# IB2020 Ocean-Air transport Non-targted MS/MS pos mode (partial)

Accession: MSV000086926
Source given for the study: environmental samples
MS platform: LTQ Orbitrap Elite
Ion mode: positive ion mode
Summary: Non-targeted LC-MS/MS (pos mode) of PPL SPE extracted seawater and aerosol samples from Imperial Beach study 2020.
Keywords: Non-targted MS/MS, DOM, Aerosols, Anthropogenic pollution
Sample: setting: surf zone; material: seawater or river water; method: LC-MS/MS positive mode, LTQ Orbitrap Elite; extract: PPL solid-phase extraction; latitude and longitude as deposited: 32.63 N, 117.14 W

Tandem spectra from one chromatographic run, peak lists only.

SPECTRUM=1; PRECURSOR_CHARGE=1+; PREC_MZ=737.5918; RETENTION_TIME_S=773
737.5895=59
438.3256=12
437.3224=100

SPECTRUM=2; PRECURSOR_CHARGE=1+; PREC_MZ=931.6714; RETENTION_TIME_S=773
931.6652=100
898.2604=1
731.4761=1
703.4494=1
666.5946=1
655.4042=1
613.6981=1
566.0909=1
540.9159=1
515.4411=1
493.7929=1
454.0771=1
406.9659=1
382.7062=1
362.2108=1
351.0862=1
309.2780=1
244.0551=1

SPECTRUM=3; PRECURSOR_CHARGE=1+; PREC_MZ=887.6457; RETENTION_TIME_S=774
887.6393=100
820.9443=1
702.5169=1
687.4531=3
680.9128=1
607.5822=1
554.1099=1
398.1375=1
383.9901=1
365.4259=1
346.7155=1
226.1078=1
200.9176=1
95.0497=1
87.0839=1
61.0909=1
58.0541=1

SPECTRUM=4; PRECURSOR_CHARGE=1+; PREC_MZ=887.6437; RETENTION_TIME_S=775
887.6382=100
710.5367=2
687.4470=3
651.0961=2
501.9054=2
499.8417=2
471.0583=2
350.8024=2
291.9595=2
215.0050=2
206.0778=2
192.0716=2
154.1043=2
148.8222=2
143.8738=2
118.8575=2
104.0515=2
78.0539=2

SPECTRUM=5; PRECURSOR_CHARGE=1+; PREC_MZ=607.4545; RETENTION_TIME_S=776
607.4528=100
324.2586=1
323.2547=1

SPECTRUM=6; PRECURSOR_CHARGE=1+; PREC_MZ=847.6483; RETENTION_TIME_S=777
847.6447=100
227.1986=1

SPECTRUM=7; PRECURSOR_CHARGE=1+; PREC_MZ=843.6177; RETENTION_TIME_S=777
843.6127=100
644.4297=2
643.4326=1
639.3146=1
629.9068=1
615.3992=1
564.9291=1
556.8255=1
540.8119=1
539.6188=1
521.8035=1
418.9820=1
321.2613=1
237.9092=1
236.8614=1
213.0981=1
112.9816=1
72.9108=1

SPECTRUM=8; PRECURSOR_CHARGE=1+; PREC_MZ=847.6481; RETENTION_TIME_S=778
847.6446=100
846.6172=3

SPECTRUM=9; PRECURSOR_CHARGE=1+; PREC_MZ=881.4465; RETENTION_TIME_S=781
881.4432=70
605.2344=76
604.2176=4
603.2186=100
329.0267=17
323.1943=15
321.1789=15
288.9965=7
270.9849=22

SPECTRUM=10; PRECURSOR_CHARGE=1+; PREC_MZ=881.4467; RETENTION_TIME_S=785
881.4435=61
606.2382=31
605.2340=73
604.2222=41
603.2184=100
329.0267=18
324.1996=5
323.1945=17
322.1833=5
321.1789=18
288.9954=7
270.9852=30

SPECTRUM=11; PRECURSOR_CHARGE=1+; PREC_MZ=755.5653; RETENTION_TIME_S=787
755.5619=100
556.3885=1
555.3842=2
528.3546=1
527.3522=2

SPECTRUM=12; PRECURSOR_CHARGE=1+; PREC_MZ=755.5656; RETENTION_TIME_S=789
755.5621=100
555.3859=1
527.3541=1

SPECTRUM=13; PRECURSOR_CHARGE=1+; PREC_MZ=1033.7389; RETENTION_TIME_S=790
1033.7335=100
995.6501=2
792.2213=2
754.0352=2
734.2148=2
726.9764=2
530.7161=2
464.0938=2
383.7583=2
331.9638=2
307.8835=2
301.7477=2
283.2625=2
281.2575=2
239.1033=2
223.8632=2
173.1120=2
150.9502=2

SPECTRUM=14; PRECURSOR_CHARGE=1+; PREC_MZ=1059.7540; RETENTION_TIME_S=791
1059.7471=100
1025.7383=10
993.2056=2
962.3522=2
943.6953=2
943.5200=2
680.4844=2
607.2404=2
587.4543=2
553.0390=2
474.1938=2
427.6591=2
342.7065=2
302.1587=2
297.1671=2
222.9620=2
183.9307=2
107.0911=2

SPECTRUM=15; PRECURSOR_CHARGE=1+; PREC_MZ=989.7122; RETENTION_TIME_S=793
989.7062=100
987.6642=2
956.6868=1
955.6794=2
876.7926=1
773.1490=1
682.5438=1
626.7372=1
604.4592=1
545.8458=1
472.8354=1
314.9472=1
218.1663=1
205.1826=1
199.1155=1
158.2044=1
121.9549=1
65.9360=1

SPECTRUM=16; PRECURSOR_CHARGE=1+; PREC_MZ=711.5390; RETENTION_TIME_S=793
711.5358=100
511.3582=1
483.3275=2

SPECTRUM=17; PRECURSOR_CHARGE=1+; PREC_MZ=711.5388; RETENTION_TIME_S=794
711.5354=100
511.3582=1
483.3289=1

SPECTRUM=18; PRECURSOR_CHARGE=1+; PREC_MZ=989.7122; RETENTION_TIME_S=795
989.7061=100
964.4603=1
864.8506=1
670.6547=1
600.5753=1
583.5504=1
492.1236=1
485.0568=1
396.3747=1
365.3141=1
343.0032=1
174.8623=1
171.1631=1
155.0139=1
134.0714=1
98.9257=1
80.8969=1
62.0769=1

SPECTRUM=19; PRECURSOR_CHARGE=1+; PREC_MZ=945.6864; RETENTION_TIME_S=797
945.6812=100
912.6547=5
878.6122=7
599.1308=4
501.9713=4
409.7253=5
361.9990=4
307.7185=4
302.3091=5
282.2948=4
275.7763=4
199.7609=4
189.0063=4
180.1011=5
143.1617=5
111.8611=4
93.8568=4
77.8700=4

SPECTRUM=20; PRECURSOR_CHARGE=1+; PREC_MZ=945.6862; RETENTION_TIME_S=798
945.6799=100
938.1151=22
911.6578=64
506.0835=22
497.3481=22
337.9513=21
335.1735=22
312.1451=20
280.1055=23
262.1606=20
249.0374=20
96.0981=20
60.0208=20

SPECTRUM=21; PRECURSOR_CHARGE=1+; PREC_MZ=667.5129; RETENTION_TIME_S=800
667.5100=100

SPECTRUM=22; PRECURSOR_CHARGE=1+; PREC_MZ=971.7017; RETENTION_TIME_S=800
971.6969=100
938.6902=1
937.6900=2

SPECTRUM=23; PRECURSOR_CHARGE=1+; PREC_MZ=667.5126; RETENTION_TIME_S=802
667.5096=100

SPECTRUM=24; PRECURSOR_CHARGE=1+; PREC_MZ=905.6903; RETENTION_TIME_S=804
905.6859=100
763.8100=1

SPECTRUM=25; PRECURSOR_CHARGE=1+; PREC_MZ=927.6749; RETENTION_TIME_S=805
927.6710=100
894.6517=1
893.6636=1

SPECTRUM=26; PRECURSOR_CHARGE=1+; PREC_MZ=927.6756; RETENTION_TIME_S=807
927.6716=100
894.6474=1
893.6591=2

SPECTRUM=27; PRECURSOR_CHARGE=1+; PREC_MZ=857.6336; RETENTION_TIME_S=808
857.6295=100

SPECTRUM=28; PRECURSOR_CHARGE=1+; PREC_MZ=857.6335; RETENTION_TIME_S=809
857.8348=4
857.7685=4
857.6293=100

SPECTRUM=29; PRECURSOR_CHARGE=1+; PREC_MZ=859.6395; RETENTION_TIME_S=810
859.6356=100
854.0969=1
727.8125=1
596.9501=1
583.2536=1
538.6024=1
485.8302=1
414.0514=1
408.7303=1
405.0725=1
371.1945=1
364.0290=1

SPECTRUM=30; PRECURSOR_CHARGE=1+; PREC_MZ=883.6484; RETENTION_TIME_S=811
883.6443=100
849.6254=1

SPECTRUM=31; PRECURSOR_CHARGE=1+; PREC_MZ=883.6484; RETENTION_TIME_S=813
883.8583=4
883.7940=4
883.6447=100

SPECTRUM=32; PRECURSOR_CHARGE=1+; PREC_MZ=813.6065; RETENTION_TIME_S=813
813.6039=100
811.5917=1

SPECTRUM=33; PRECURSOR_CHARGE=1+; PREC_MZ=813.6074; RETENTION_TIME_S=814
813.7943=3
813.7339=3
813.6039=100

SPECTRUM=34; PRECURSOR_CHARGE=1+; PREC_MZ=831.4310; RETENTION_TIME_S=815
831.4271=68
604.2219=20
603.2189=66
556.2225=26
555.2191=100
329.0267=13
321.1788=12
273.1796=11
270.9852=25

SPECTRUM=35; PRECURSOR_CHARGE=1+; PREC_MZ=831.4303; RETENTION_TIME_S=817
831.4268=48
604.2220=31
603.2189=63
557.2198=4
556.2220=39
555.2188=100
329.0268=15
322.1826=4
321.1793=13
288.9956=5
273.1792=12
270.9849=26

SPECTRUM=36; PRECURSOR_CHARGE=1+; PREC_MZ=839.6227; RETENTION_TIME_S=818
839.6189=100

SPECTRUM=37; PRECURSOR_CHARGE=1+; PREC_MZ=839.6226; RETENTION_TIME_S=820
839.8179=3
839.6191=100

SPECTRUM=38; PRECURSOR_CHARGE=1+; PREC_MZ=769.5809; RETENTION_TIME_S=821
769.7511=3
769.7007=3
769.5770=100

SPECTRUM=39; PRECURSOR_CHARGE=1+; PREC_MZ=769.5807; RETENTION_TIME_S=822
769.5778=100

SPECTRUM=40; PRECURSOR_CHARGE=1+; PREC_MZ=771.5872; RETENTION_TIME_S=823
771.7591=3
771.5842=94
770.7551=3
770.5804=100

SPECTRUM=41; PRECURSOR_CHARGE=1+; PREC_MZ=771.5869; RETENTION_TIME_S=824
771.5842=100
557.1038=1

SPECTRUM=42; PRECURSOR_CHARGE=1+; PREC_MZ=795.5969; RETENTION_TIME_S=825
795.5929=100
227.2005=1

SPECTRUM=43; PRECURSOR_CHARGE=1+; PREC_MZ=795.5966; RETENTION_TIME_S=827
795.5935=100

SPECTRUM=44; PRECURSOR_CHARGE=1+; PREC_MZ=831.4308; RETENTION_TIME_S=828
831.4256=75
604.2219=11
603.2186=64
556.2212=16
555.2188=100
329.0261=12
321.1792=12
288.9948=5
273.1791=10
270.9848=21

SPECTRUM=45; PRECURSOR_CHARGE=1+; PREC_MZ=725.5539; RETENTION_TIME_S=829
725.7111=3
725.6654=3
725.5516=100

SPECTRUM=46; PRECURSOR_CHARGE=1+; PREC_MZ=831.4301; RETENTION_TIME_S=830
831.4258=76
604.2229=13
603.2186=68
556.2227=19
555.2190=100
329.0265=12
321.1791=13
288.9957=5
273.1789=8
270.9849=20

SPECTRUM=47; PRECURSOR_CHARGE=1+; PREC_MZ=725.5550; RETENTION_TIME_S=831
725.5521=100

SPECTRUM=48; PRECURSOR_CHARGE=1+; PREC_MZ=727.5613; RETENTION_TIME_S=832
727.7182=3
727.5583=100
726.5544=45

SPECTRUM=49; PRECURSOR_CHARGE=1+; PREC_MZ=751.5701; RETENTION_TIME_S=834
751.5672=100
227.1998=1

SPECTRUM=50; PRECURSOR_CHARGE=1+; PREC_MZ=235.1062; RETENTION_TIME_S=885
235.1070=100
217.1232=4
217.0862=3
207.0550=3
189.1261=4
189.0924=3
179.1069=2
175.1115=4
175.0744=4
151.0386=51
111.0532=16

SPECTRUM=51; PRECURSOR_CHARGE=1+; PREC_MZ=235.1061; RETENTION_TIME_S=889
235.1045=100
217.1203=5
217.0844=3
207.0526=4
189.1259=3
189.0895=3
179.1054=2
175.1101=3
175.0744=2
151.0384=48
111.0530=17

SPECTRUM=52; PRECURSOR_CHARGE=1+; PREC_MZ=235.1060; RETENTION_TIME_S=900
235.1053=100
217.1211=5
217.0851=4
211.9275=2
207.1008=2
207.0521=4
193.1221=3
189.1271=2
189.0907=3
179.1060=2
175.1105=3
175.0745=2
161.0957=2
151.0746=3
151.0384=51
111.0532=18

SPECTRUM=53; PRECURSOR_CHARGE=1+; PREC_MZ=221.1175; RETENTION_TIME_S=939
221.1138=100
203.1438=6
203.1064=17
203.0693=10
193.1212=8
193.0860=6
179.1064=21
175.1477=8
175.1113=15
175.0748=8
165.0540=13
161.1321=10
161.0958=11
153.0906=6
149.9912=7
147.0801=8
127.1236=6
96.0561=8

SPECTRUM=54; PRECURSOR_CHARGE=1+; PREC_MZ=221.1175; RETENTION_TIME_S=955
221.1144=100
203.1061=15
203.0708=9
193.1231=8
193.0860=7
179.1062=15
179.0695=7
175.1495=4
175.1111=15
175.0750=12
165.0547=14
161.0955=15
161.0600=7
147.0804=7
133.1013=7
121.0647=5
119.0860=4
96.9329=4
